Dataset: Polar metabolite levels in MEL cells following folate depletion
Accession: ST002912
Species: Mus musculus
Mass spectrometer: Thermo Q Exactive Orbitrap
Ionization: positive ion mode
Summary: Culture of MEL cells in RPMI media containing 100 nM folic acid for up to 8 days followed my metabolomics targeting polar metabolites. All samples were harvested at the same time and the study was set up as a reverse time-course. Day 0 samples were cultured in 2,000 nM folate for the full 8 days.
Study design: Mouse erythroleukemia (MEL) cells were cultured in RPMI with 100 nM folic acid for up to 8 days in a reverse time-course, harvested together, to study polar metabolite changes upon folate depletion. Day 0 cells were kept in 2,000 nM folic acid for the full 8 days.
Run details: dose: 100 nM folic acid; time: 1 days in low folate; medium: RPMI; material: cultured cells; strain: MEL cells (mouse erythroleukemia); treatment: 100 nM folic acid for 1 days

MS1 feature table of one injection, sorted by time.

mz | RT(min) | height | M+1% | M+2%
349.294 | 1.77 | 2.1e5 | - | -
338.289 | 1.77 | 1.9e5 | - | -
380.173 | 1.77 | 1.8e5 | - | -
530.287 | 1.77 | 1.8e5 | - | -
453.262 | 1.77 | 1.8e5 | - | -
379.360 | 1.77 | 1.8e5 | - | -
440.265 | 1.77 | 1.7e5 | - | -
333.299 | 1.77 | 1.7e5 | - | -
395.356 | 1.77 | 1.7e5 | - | -
377.326 | 1.77 | 1.7e5 | - | -
460.399 | 1.77 | 1.7e5 | - | -
334.331 | 1.77 | 1.6e5 | - | -
425.366 | 1.77 | 1.6e5 | - | -
397.379 | 1.77 | 1.6e5 | - | -
484.384 | 1.77 | 6.2e5 | 31 | -
336.325 | 1.77 | 2.4e5 | 18 | -
513.366 | 1.77 | 2.1e5 | - | -
499.403 | 1.77 | 5.6e4 | - | -
352.305 | 1.79 | 7.4e5 | - | -
115.075 | 1.79 | 6.9e5 | - | -
415.245 | 1.79 | 4.2e5 | - | -
700.527 | 1.79 | 3.2e5 | - | -
335.278 | 1.79 | 2.7e5 | - | -
420.318 | 1.79 | 2.6e5 | - | -
490.375 | 1.79 | 2.5e5 | - | -
432.237 | 1.79 | 2.3e5 | - | -
404.206 | 1.79 | 2.2e5 | - | -
451.251 | 1.79 | 2.1e5 | - | -
548.371 | 1.79 | 1.9e5 | - | -
425.302 | 1.79 | 1.6e5 | - | -
370.295 | 1.79 | 1.6e5 | - | -
378.322 | 1.79 | 1.6e5 | - | -
370.222 | 1.79 | 1.6e5 | - | -
404.220 | 1.79 | 1.5e5 | - | -
287.148 | 1.79 | 1.4e5 | - | -
378.217 | 1.79 | 1.4e5 | - | -
283.151 | 1.79 | 6.5e5 | - | -
332.206 | 1.79 | 5.0e5 | 9 | -
422.383 | 1.79 | 3.1e5 | 16 | -
437.312 | 1.79 | 2.7e5 | - | -
376.060 | 1.79 | 7.5e4 | - | -
505.411 | 1.79 | 7.4e4 | - | -
344.315 | 1.79 | 7.0e4 | - | -
485.287 | 1.79 | 6.4e4 | - | -
363.289 | 1.79 | 5.6e4 | - | -
812.670 | 1.81 | 6.3e5 | - | -
570.355 | 1.81 | 6.1e5 | - | -
394.352 | 1.81 | 5.3e5 | - | -
149.060 | 1.81 | 4.5e5 | - | -
729.590 | 1.81 | 4.1e5 | - | -
392.253 | 1.81 | 4.0e5 | - | -
514.394 | 1.81 | 3.4e5 | - | -
460.269 | 1.81 | 3.3e5 | - | -
372.238 | 1.81 | 3.1e5 | - | -
91.743 | 1.81 | 2.9e5 | - | -
79.952 | 1.81 | 2.8e5 | - | -
331.002 | 1.81 | 2.8e5 | - | -
438.405 | 1.81 | 2.4e5 | - | -
415.211 | 1.81 | 2.1e5 | - | -
536.371 | 1.81 | 1.9e5 | - | -
399.215 | 1.81 | 1.7e5 | - | -
458.347 | 1.81 | 1.6e5 | - | -
405.300 | 1.81 | 1.5e5 | - | -
404.336 | 1.81 | 1.4e5 | - | -
322.237 | 1.81 | 1.4e5 | - | -
356.243 | 1.82 | 7.5e5 | - | -
374.063 | 1.82 | 4.0e5 | - | -
322.295 | 1.82 | 1.7e5 | - | -
416.204 | 1.82 | 7.7e4 | - | -
413.323 | 1.82 | 7.6e4 | - | -
305.268 | 1.82 | 6.6e4 | - | -
291.253 | 1.82 | 5.8e4 | - | -
583.324 | 1.84 | 7.5e5 | - | -
581.308 | 1.84 | 7.4e5 | - | -
509.379 | 1.84 | 7.2e5 | - | -
377.214 | 1.84 | 7.0e5 | - | -
599.319 | 1.84 | 6.9e5 | - | -
568.339 | 1.84 | 6.2e5 | - | -
814.686 | 1.84 | 6.1e5 | - | -
550.387 | 1.84 | 5.2e5 | - | -
372.065 | 1.84 | 5.2e5 | - | -
524.299 | 1.84 | 4.3e5 | 15 | 16
332.149 | 1.84 | 4.1e5 | 36 | -
315.122 | 1.84 | 3.9e5 | - | -
350.326 | 1.84 | 3.4e5 | - | -
378.357 | 1.84 | 3.3e5 | - | -
316.320 | 1.84 | 3.1e5 | - | -
357.246 | 1.84 | 3.0e5 | - | -
506.360 | 1.84 | 2.8e5 | 49 | -
366.321 | 1.84 | 2.8e5 | - | -
256.181 | 1.84 | 2.8e5 | - | -
627.533 | 1.84 | 2.8e5 | - | -
389.214 | 1.84 | 2.6e5 | - | -
465.433 | 1.84 | 2.3e5 | - | -
294.263 | 1.84 | 2.1e5 | - | -
486.318 | 1.84 | 2.0e5 | - | -
340.292 | 1.84 | 1.7e5 | - | -
432.250 | 1.84 | 1.6e5 | - | -
360.238 | 1.84 | 1.6e5 | - | -
467.332 | 1.84 | 1.6e5 | - | -
498.282 | 1.84 | 7.0e5 | 27 | -
311.185 | 1.84 | 4.8e5 | - | -
330.263 | 1.84 | 2.0e5 | - | -
294.206 | 1.84 | 7.8e4 | - | -
382.295 | 1.84 | 7.5e4 | - | -
457.303 | 1.84 | 7.3e4 | - | -
467.300 | 1.84 | 7.2e4 | - | -
406.295 | 1.84 | 5.3e4 | - | -
315.177 | 1.86 | 4.8e5 | - | -
324.216 | 1.86 | 2.3e5 | - | -
450.415 | 1.86 | 2.3e5 | - | -
347.203 | 1.86 | 2.2e5 | - | -
316.211 | 1.86 | 2.0e5 | - | -
321.143 | 1.86 | 2.0e5 | - | -
538.387 | 1.86 | 1.6e5 | - | -
434.339 | 1.86 | 1.6e5 | - | -
360.310 | 1.86 | 1.5e5 | - | -
398.290 | 1.86 | 1.4e5 | - | -
416.277 | 1.86 | 1.4e5 | - | -
407.224 | 1.86 | 1.3e5 | - | -
322.258 | 1.86 | 1.2e5 | - | -
348.201 | 1.87 | 3.0e5 | - | -
324.274 | 1.87 | 5.8e4 | - | -
424.305 | 1.87 | 5.3e4 | - | -
454.292 | 1.89 | 7.1e5 | - | -
284.222 | 1.89 | 5.9e5 | 10 | -
290.142 | 1.89 | 3.4e5 | - | -
511.395 | 1.89 | 3.4e5 | - | -
571.358 | 1.89 | 2.6e5 | - | -
381.340 | 1.89 | 2.5e5 | - | -
357.355 | 1.89 | 2.4e5 | - | -
258.243 | 1.89 | 2.0e5 | - | -
313.273 | 1.89 | 1.9e5 | - | -
289.293 | 1.89 | 1.8e5 | - | -
384.295 | 1.89 | 1.8e5 | - | -
379.248 | 1.89 | 1.7e5 | - | -
499.348 | 1.89 | 1.7e5 | - | -
308.206 | 1.89 | 1.7e5 | - | -
496.302 | 1.89 | 1.6e5 | - | -
402.321 | 1.89 | 1.6e5 | - | -
376.232 | 1.89 | 1.6e5 | - | -
464.313 | 1.89 | 1.5e5 | - | -
333.188 | 1.89 | 1.4e5 | - | -
416.249 | 1.89 | 1.3e5 | - | -
292.284 | 1.89 | 1.3e5 | - | -
328.248 | 1.89 | 1.3e5 | - | -
359.164 | 1.89 | 1.2e5 | - | -
293.195 | 1.89 | 1.2e5 | - | -
538.423 | 1.89 | 7.2e4 | - | -
496.308 | 1.89 | 6.9e4 | - | -
341.172 | 1.89 | 6.4e4 | - | -
380.279 | 1.89 | 5.9e4 | - | -
445.287 | 1.89 | 5.8e4 | - | -
310.222 | 1.89 | 5.6e4 | - | -
504.302 | 1.89 | 5.6e4 | - | -
544.339 | 1.91 | 7.6e5 | 43 | -
102.128 | 1.91 | 7.1e5 | - | -
330.336 | 1.91 | 6.3e5 | 22 | -
356.352 | 1.91 | 5.7e5 | - | -
192.138 | 1.91 | 5.2e5 | - | -
329.279 | 1.91 | 4.0e5 | - | -
114.111 | 1.91 | 3.4e5 | - | -
163.075 | 1.91 | 3.4e5 | - | -
280.212 | 1.91 | 2.5e5 | - | -
320.170 | 1.91 | 2.5e5 | - | -
239.128 | 1.91 | 2.5e5 | - | -
464.283 | 1.91 | 2.3e5 | - | -
353.305 | 1.91 | 2.2e5 | - | -
288.253 | 1.91 | 2.1e5 | - | -
502.291 | 1.91 | 2.1e5 | - | -
328.321 | 1.91 | 2.0e5 | - | -
481.348 | 1.91 | 2.0e5 | - | -
542.324 | 1.91 | 1.9e5 | 24 | -
332.279 | 1.91 | 1.9e5 | - | -
280.175 | 1.91 | 1.9e5 | - | -
540.330 | 1.91 | 1.8e5 | - | -
284.185 | 1.91 | 1.7e5 | - | -
372.222 | 1.91 | 1.6e5 | - | -
309.227 | 1.91 | 1.4e5 | - | -
318.227 | 1.91 | 1.4e5 | - | -
398.275 | 1.91 | 1.3e5 | - | -
307.247 | 1.91 | 1.3e5 | - | -
274.257 | 1.91 | 1.3e5 | - | -
300.216 | 1.91 | 4.9e5 | 8 | -
466.329 | 1.91 | 4.2e5 | - | -
376.305 | 1.91 | 2.1e5 | - | -
335.222 | 1.91 | 6.4e4 | - | -
362.326 | 1.91 | 6.1e4 | - | -
377.233 | 1.91 | 5.7e4 | - | -
451.281 | 1.91 | 5.4e4 | - | -
510.356 | 1.93 | 7.4e5 | - | -
508.340 | 1.93 | 5.4e5 | 31 | -
82.955 | 1.93 | 4.6e5 | - | -
518.321 | 1.93 | 4.6e5 | - | -
521.342 | 1.93 | 3.5e5 | - | -
221.138 | 1.93 | 2.8e5 | - | -
200.165 | 1.93 | 2.5e5 | - | -
648.628 | 1.93 | 2.4e5 | - | -
397.271 | 1.93 | 2.3e5 | - | -
317.279 | 1.93 | 2.3e5 | - | -
